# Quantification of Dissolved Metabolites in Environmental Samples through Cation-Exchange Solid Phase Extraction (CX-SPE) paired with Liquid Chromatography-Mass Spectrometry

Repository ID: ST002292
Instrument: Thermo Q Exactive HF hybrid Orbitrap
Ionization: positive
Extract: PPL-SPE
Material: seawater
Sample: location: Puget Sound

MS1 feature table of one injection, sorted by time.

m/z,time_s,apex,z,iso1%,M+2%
227.139,37,3.1e4,-,-,-
211.297,37,2.7e4,-,-,-
120.066,37,2.0e4,-,-,-
127.073,38,9.5e4,-,-,-
106.087,38,6.4e4,-,-,-
313.996,38,5.1e4,-,-,-
512.503,38,3.0e4,-,-,-
407.050,38,3.0e4,-,-,-
209.128,38,2.4e4,-,-,-
227.183,38,2.3e4,-,-,-
310.310,38,2.1e4,-,-,-
195.113,38,2.1e4,-,-,-
279.159,38,1.9e4,-,-,-
227.683,38,1.8e4,-,-,-
261.160,38,1.7e4,-,-,-
294.952,39,5.9e4,-,-,-
445.383,39,5.6e4,-,-,-
288.290,39,5.1e4,-,-,-
297.160,39,3.8e4,-,-,-
126.077,39,3.3e4,-,-,-
432.388,39,1.8e4,-,-,-
428.384,39,1.7e4,-,-,-
410.183,39,1.7e4,-,-,-
104.037,39,1.0e5,-,-,-
133.063,39,5.2e4,-,-,-
132.056,39,2.6e4,-,-,-
179.118,39,2.6e4,-,-,-
314.017,39,2.4e4,-,-,-
141.066,39,2.0e4,-,-,-
130.065,39,1.9e4,-,-,-
299.160,39,1.9e4,-,-,-
216.066,39,1.9e4,-,-,-
398.994,39,1.9e4,-,-,-
193.095,40,6.9e4,-,-,-
721.507,40,6.4e4,-,-,-
312.275,40,4.5e4,-,-,-
78.956,40,3.0e4,-,-,-
319.054,40,2.8e4,-,-,-
180.102,40,2.6e4,-,-,-
249.123,40,2.2e4,-,-,-
218.211,40,2.0e4,-,-,-
180.113,40,1.9e4,-,-,-
163.123,40,1.8e4,-,-,-
286.212,40,1.7e4,-,-,-
370.186,40,1.7e4,-,-,-
207.124,41,2.5e4,-,-,-
394.234,41,2.3e4,-,-,-
200.164,41,1.6e4,-,-,-
236.081,42,2.8e4,-,-,-
381.109,42,2.2e4,-,-,-
421.048,42,2.0e4,-,-,-
215.077,42,1.7e4,-,-,-
198.112,42,1.7e4,-,-,-
405.199,43,6.2e4,-,-,-
64.016,43,4.5e4,-,-,-
82.945,43,2.9e4,-,-,-
247.166,43,2.2e4,-,-,-
388.211,43,1.6e4,-,-,-
277.199,44,4.4e4,-,-,-
422.202,44,2.2e4,-,-,-
100.040,44,2.1e4,-,-,-
212.897,45,2.5e4,-,-,-
102.075,45,1.9e4,-,-,-
243.149,46,2.6e4,-,-,-
252.048,46,2.3e4,-,-,-
199.049,46,2.2e4,-,-,-
352.321,46,2.2e4,-,-,-
141.113,46,2.2e4,-,-,-
124.039,46,1.9e4,-,-,-
158.165,46,1.9e4,-,-,-
220.169,46,1.9e4,-,-,-
680.480,47,3.1e4,-,-,-
475.297,47,2.9e4,-,-,-
179.035,47,2.0e4,-,-,-
357.967,47,2.0e4,-,-,-
230.118,47,1.7e4,-,-,-
149.060,48,1.8e4,-,-,-
187.127,49,6.7e4,-,-,-
290.269,49,6.6e4,-,-,-
339.621,49,4.8e4,-,-,-
165.102,49,4.8e4,-,-,-
108.045,49,1.8e4,-,-,-
119.090,49,1.8e4,-,-,-
181.109,49,1.7e4,-,-,-
310.310,49,1.6e4,-,-,-
105.045,50,1.6e5,-,-,-
405.053,50,6.7e4,-,-,-
170.118,50,2.6e4,-,-,-
493.327,50,2.0e4,-,-,-
397.398,50,1.8e4,-,-,-
227.676,50,1.7e4,-,-,-
369.100,51,2.1e4,-,-,-
156.102,52,2.1e4,-,-,-
343.295,53,5.8e4,-,-,-
61.048,53,2.4e4,-,-,-
240.142,53,2.1e4,-,-,-
258.243,53,1.9e4,-,-,-
145.097,53,1.8e4,-,-,-
89.060,53,1.8e4,-,-,-
111.081,53,1.8e4,-,-,-
423.157,53,1.6e4,-,-,-
187.108,54,6.4e4,-,-,-
230.248,54,5.8e4,-,-,-
458.025,54,3.2e4,-,-,-
461.272,54,2.9e4,-,-,-
416.214,54,2.4e4,-,-,-
344.228,54,1.8e4,-,-,-
191.129,54,1.7e4,-,-,-
506.039,55,2.6e4,-,-,-
318.300,55,2.2e4,-,-,-
352.260,55,2.1e4,-,-,-
143.118,55,1.7e4,-,-,-
297.192,55,1.7e4,-,-,-
105.034,55,1.6e4,-,-,-
474.145,55,1.6e4,-,-,-
151.087,56,4.8e4,-,-,-
126.086,56,3.1e4,-,-,-
251.223,56,1.7e4,-,-,-
190.050,57,6.7e4,-,-,-
397.973,57,6.0e4,-,-,-
335.978,57,3.0e4,-,-,-
366.211,57,2.6e4,-,-,-
313.143,57,2.1e4,-,-,-
226.211,57,2.0e4,-,-,-
421.048,57,1.9e4,-,-,-
259.165,57,1.8e4,-,-,-
127.073,58,9.6e4,-,-,-
302.244,58,4.2e4,-,-,-
198.149,58,2.5e4,-,-,-
244.264,58,2.4e4,-,-,-
370.186,58,1.8e4,-,-,-
150.112,59,2.5e4,-,-,-
369.135,59,1.9e4,-,-,-
354.336,59,1.7e4,-,-,-
158.081,59,1.7e4,-,-,-
191.143,59,1.7e4,-,-,-
678.996,59,2.7e4,-,-,-
164.093,59,1.9e4,-,-,-
218.211,60,2.3e4,-,-,-
432.388,60,2.1e4,-,-,-
286.212,60,1.8e4,-,-,-
162.103,61,3.0e4,-,-,-
149.060,61,2.0e4,-,-,-
357.967,61,1.8e4,-,-,-
505.120,62,2.5e4,-,-,-
369.100,62,2.1e4,-,-,-
536.165,62,1.9e4,-,-,-
429.016,63,1.7e5,-,-,-
213.094,63,1.1e5,-,-,-
120.056,63,1.9e4,-,-,-
101.108,63,1.7e4,-,-,-
139.050,64,3.3e4,-,-,-
315.300,64,3.0e4,-,-,-
215.103,64,1.8e4,-,-,-
179.064,64,1.7e4,-,-,-
492.324,65,5.8e4,-,-,-
615.261,65,2.5e4,-,-,-
208.170,65,2.4e4,-,-,-
182.190,65,2.1e4,-,-,-
143.154,65,1.9e4,-,-,-
179.035,65,1.9e4,-,-,-
96.058,65,1.8e4,-,-,-
420.120,66,6.9e4,-,-,-
241.155,66,5.3e4,-,-,-
286.201,66,2.0e4,-,-,-
217.107,66,1.9e4,-,-,-
191.129,66,1.8e4,-,-,-
388.254,66,1.7e4,-,-,-
484.057,67,2.9e4,-,-,-
372.961,67,2.7e4,-,-,-
256.264,67,2.4e4,-,-,-
410.183,67,2.1e4,-,-,-
392.191,67,1.7e4,-,-,-
406.204,67,1.7e4,-,-,-
461.139,68,2.2e4,-,-,-
503.124,69,5.3e4,-,-,-
288.144,69,2.0e4,-,-,-
127.062,69,1.8e4,-,-,-
292.014,70,6.3e4,-,-,-
107.071,70,3.1e4,-,-,-
229.118,70,2.4e4,-,-,-
202.216,70,2.0e4,-,-,-
226.108,70,1.7e4,-,-,-
189.113,71,3.4e4,-,-,-
371.327,72,2.6e4,-,-,-
150.091,72,2.2e4,-,-,-
145.076,72,2.0e4,-,-,-
143.118,72,1.9e4,-,-,-
413.987,73,8.7e4,-,-,-
447.160,73,3.3e4,-,-,-
425.179,73,3.0e4,-,-,-
198.185,73,2.5e4,-,-,-
226.122,73,2.5e4,-,-,-
140.986,73,2.5e4,-,-,-
381.109,73,2.1e4,-,-,-
172.153,73,2.1e4,-,-,-
108.056,73,1.9e4,-,-,-
113.060,73,1.6e4,-,-,-
411.989,74,1.8e5,-,-,-
370.962,74,5.8e4,-,-,-
590.064,74,5.2e4,-,-,-
656.252,74,2.9e4,-,-,-
179.035,74,2.3e4,-,-,-
369.101,74,2.1e4,-,-,-
353.936,75,9.0e4,-,-,-
431.014,75,7.4e4,-,-,-
424.186,75,5.5e4,-,-,-
302.305,75,4.2e4,-,-,-
722.509,75,4.0e4,-,-,-
126.077,75,3.8e4,-,-,-
412.390,75,3.7e4,-,-,-
401.248,75,3.6e4,-,-,-
540.535,75,2.6e4,-,-,-
352.321,75,2.0e4,-,-,-
257.165,75,1.9e4,-,-,-
177.113,75,1.7e4,-,-,-
316.321,75,1.7e4,-,-,-
164.082,75,1.6e4,-,-,-
162.009,76,8.1e4,-,-,-
456.027,76,7.0e4,-,-,-
148.087,76,5.2e4,-,-,-
105.074,76,2.4e4,-,-,-
318.170,76,2.4e4,-,-,-
227.183,76,2.2e4,-,-,-
246.134,76,1.8e4,-,-,-
228.215,76,1.7e4,-,-,-
190.097,76,1.6e4,-,-,-
410.374,77,2.4e4,-,-,-
210.185,77,2.3e4,-,-,-
474.144,77,2.2e4,-,-,-
382.200,77,2.0e4,-,-,-
164.067,77,1.6e4,-,-,-
239.139,78,1.4e5,-,-,-
446.168,78,5.8e4,-,-,-
355.934,78,4.1e4,-,-,-
176.118,78,1.6e4,-,-,-
251.985,79,1.8e4,-,-,-
227.212,80,9.9e4,-,-,-
246.243,80,4.6e4,-,-,-
117.102,80,2.6e4,-,-,-
239.149,80,2.5e4,-,-,-
120.081,80,2.4e4,-,-,-
120.056,80,2.2e4,-,-,-
216.095,80,1.9e4,-,-,-
134.096,80,1.9e4,-,-,-
158.118,80,1.8e4,-,-,-
139.098,81,3.0e4,-,-,-
137.082,81,2.3e4,-,-,-
220.169,81,2.2e4,-,-,-
578.274,81,2.2e4,-,-,-
144.081,81,2.1e4,-,-,-
164.118,81,1.9e4,-,-,-
82.049,81,1.8e4,-,-,-
141.066,81,1.7e4,-,-,-
244.118,81,1.7e4,-,-,-
628.195,82,4.4e4,1,55,-
190.108,82,3.0e4,-,-,-
120.066,82,2.4e4,-,-,-
145.097,82,1.9e4,-,-,-
554.176,83,4.1e4,-,-,-
126.078,83,3.4e4,-,-,-
211.297,84,2.7e4,-,-,-
143.118,84,1.6e4,-,-,-
369.239,85,7.2e4,-,-,-
113.091,85,4.7e4,-,-,-
536.165,85,2.8e4,-,-,-
313.143,85,2.4e4,-,-,-
94.046,85,1.8e4,-,-,-
223.064,85,1.6e4,-,-,-
393.286,86,2.8e4,-,-,-
356.243,87,9.9e4,-,-,-
415.211,88,1.5e5,-,-,-
460.270,88,1.2e5,-,-,-
311.185,88,8.7e4,-,-,-
432.239,89,1.2e5,-,-,-
368.264,89,3.7e4,-,-,-
268.169,90,1.5e5,-,-,-
200.201,90,6.3e4,-,-,-
269.174,91,1.1e5,-,-,-
318.227,91,8.6e4,-,-,-
255.159,92,1.7e5,-,-,-
300.217,92,1.1e5,-,-,-
253.122,92,1.0e5,-,-,-
331.222,92,7.3e4,-,-,-
384.296,92,6.0e4,-,-,-
313.212,92,5.9e4,-,-,-
399.248,92,5.8e4,-,-,-
316.248,92,4.4e4,-,-,-
441.223,92,4.0e4,-,-,-
401.192,92,3.6e4,-,-,-
199.169,94,9.0e4,-,-,-
399.212,95,1.1e5,-,-,-
252.144,95,1.0e5,-,-,-
222.170,95,9.7e4,-,-,-
372.238,95,9.4e4,-,-,-
229.107,95,9.2e4,-,-,-
357.238,95,8.4e4,-,-,-
413.228,95,8.1e4,-,-,-
432.259,95,7.4e4,-,-,-
430.244,95,6.6e4,-,-,-
429.223,95,6.4e4,-,-,-
310.222,95,6.3e4,-,-,-
386.254,95,5.8e4,-,-,-
438.212,95,5.3e4,-,-,-
406.222,95,4.6e4,-,-,-
343.223,96,1.7e5,-,-,-
330.227,96,1.4e5,-,-,-
299.197,96,1.4e5,-,-,-
293.196,96,1.2e5,-,-,-
285.170,96,1.0e5,-,-,-
402.248,96,9.7e4,-,-,-
177.127,96,8.9e4,-,-,-
369.202,96,8.4e4,-,-,-
271.202,96,8.2e4,-,-,-
153.127,96,8.1e4,-,-,-
258.206,96,8.1e4,-,-,-
347.182,96,7.4e4,-,-,-
227.164,96,7.4e4,-,-,-
239.164,96,7.1e4,-,-,-
443.239,96,7.0e4,-,-,-
191.164,96,6.9e4,-,-,-
221.154,96,6.7e4,-,-,-
188.165,96,6.3e4,-,-,-
202.180,96,6.1e4,-,-,-
414.248,96,4.9e4,-,-,-
241.143,97,1.8e5,-,-,-
244.191,97,1.8e5,-,-,-
333.165,97,1.7e5,-,-,-
342.191,97,1.6e5,-,-,-
286.201,97,1.6e5,-,-,-
101.060,97,1.4e5,-,-,-
431.239,97,1.3e5,-,-,-
402.212,97,1.2e5,-,-,-
386.217,97,1.2e5,-,-,-
197.154,97,1.2e5,-,-,-
348.165,97,1.1e5,-,-,-
237.148,97,1.1e5,-,-,-
301.212,97,1.1e5,-,-,-
179.143,97,1.1e5,-,-,-
295.154,97,1.0e5,-,-,-
135.117,97,9.7e4,-,-,-
98.985,97,9.5e4,-,-,-
355.186,97,9.2e4,-,-,-
336.180,97,8.4e4,-,-,-
279.159,97,8.0e4,-,-,-
302.233,97,7.9e4,-,-,-
275.169,97,7.7e4,-,-,-
183.078,97,7.6e4,-,-,-
145.101,97,7.1e4,-,-,-
400.231,97,6.9e4,-,-,-
446.239,97,6.8e4,-,-,-
113.096,97,6.8e4,-,-,-
235.154,97,6.7e4,-,-,-
193.159,97,6.1e4,-,-,-
430.264,97,6.0e4,-,-,-
219.137,97,5.9e4,-,-,-
348.238,97,5.8e4,-,-,-
281.175,97,5.7e4,-,-,-
430.208,97,5.7e4,-,-,-
358.222,98,1.7e5,-,-,-
158.154,98,1.6e5,-,-,-
139.112,98,1.5e5,-,-,-
388.197,98,1.3e5,-,-,-
243.170,98,1.3e5,-,-,-
299.149,98,1.0e5,-,-,-
415.243,98,9.9e4,-,-,-
161.132,98,8.8e4,-,-,-
257.186,98,8.7e4,-,-,-
131.086,98,8.6e4,-,-,-
385.233,98,8.0e4,-,-,-
157.122,98,8.0e4,-,-,-
309.169,98,7.7e4,-,-,-
280.176,98,7.5e4,-,-,-
137.060,98,6.9e4,-,-,-
192.138,98,6.9e4,-,-,-
183.138,99,1.4e5,-,-,-
356.207,99,1.4e5,-,-,-
368.207,99,1.2e5,-,-,-
328.212,99,1.2e5,-,-,-
127.076,99,1.2e5,-,-,-
410.217,99,8.7e4,-,-,-
284.186,99,8.4e4,-,-,-
233.117,99,6.8e4,-,-,-
342.228,99,6.7e4,-,-,-
394.222,99,6.1e4,-,-,-
384.165,99,5.9e4,-,-,-
390.212,100,1.7e5,-,-,-
272.186,100,1.6e5,-,-,-
371.217,100,1.5e5,-,-,-
283.154,100,1.5e5,-,-,-
314.160,100,1.5e5,-,-,-
285.181,100,1.5e5,-,-,-
207.138,100,1.5e5,-,-,-
265.143,100,1.5e5,-,-,-
271.154,100,1.5e5,-,-,-
328.175,100,1.4e5,-,-,-
376.197,100,1.4e5,-,-,-
81.070,100,1.4e5,-,-,-
155.070,100,1.4e5,-,-,-
343.186,100,1.4e5,-,-,-
